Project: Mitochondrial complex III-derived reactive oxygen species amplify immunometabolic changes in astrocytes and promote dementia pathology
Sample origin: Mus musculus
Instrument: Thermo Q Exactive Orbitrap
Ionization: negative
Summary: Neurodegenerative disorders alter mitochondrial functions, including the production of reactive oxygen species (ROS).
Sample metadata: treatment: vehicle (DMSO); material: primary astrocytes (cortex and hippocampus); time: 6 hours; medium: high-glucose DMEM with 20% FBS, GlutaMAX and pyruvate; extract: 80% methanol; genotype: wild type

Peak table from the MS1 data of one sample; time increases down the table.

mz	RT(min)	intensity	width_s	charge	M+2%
132.975	13.16	1.5e5	5	-	-
157.062	13.16	5.9e4	293	-	-
783.887	13.16	4.4e4	16	2	-
142.025	13.16	4.4e4	27	-	-
132.992	13.16	4.3e4	14	-	-
661.978	13.16	4.2e4	7	-	-
256.236	13.16	3.7e4	7	-	-
178.044	13.16	3.6e4	34	-	-
186.040	13.16	3.1e4	26	-	-
116.007	13.18	3.4e5	21	-	-
349.053	13.18	1.3e5	21	-	-
115.015	13.18	1.1e5	300	-	-
147.020	13.18	7.3e4	285	-	-
212.980	13.18	5.6e4	18	-	-
164.035	13.18	5.5e4	266	-	-
126.056	13.18	5.2e4	62	-	-
735.402	13.18	4.1e4	18	2	-
823.886	13.18	3.9e4	15	-	-
303.012	13.18	3.7e4	7	-	-
197.045	13.18	3.2e4	7	-	-
725.910	13.20	1.6e5	20	-	-
202.029	13.20	7.3e4	22	-	-
114.056	13.20	7.2e4	136	-	-
151.051	13.20	5.8e4	293	-	-
217.003	13.20	4.4e4	30	-	-
168.043	13.20	3.7e4	7	-	-
324.093	13.20	3.2e4	6	-	-
264.975	13.22	2.5e5	12	2	-
313.462	13.22	2.1e5	13	-	-
236.987	13.22	1.3e5	17	-	-
102.056	13.22	7.8e4	300	-	-
685.912	13.22	7.1e4	16	-	-
724.411	13.22	6.6e4	12	-	-
176.981	13.22	6.6e4	52	-	-
573.963	13.22	6.4e4	12	-	-
287.476	13.22	4.3e4	15	-	-
235.991	13.22	4.3e4	12	-	-
87.045	13.22	4.0e4	142	-	-
321.480	13.22	3.7e4	10	-	-
417.020	13.22	3.3e4	22	-	-
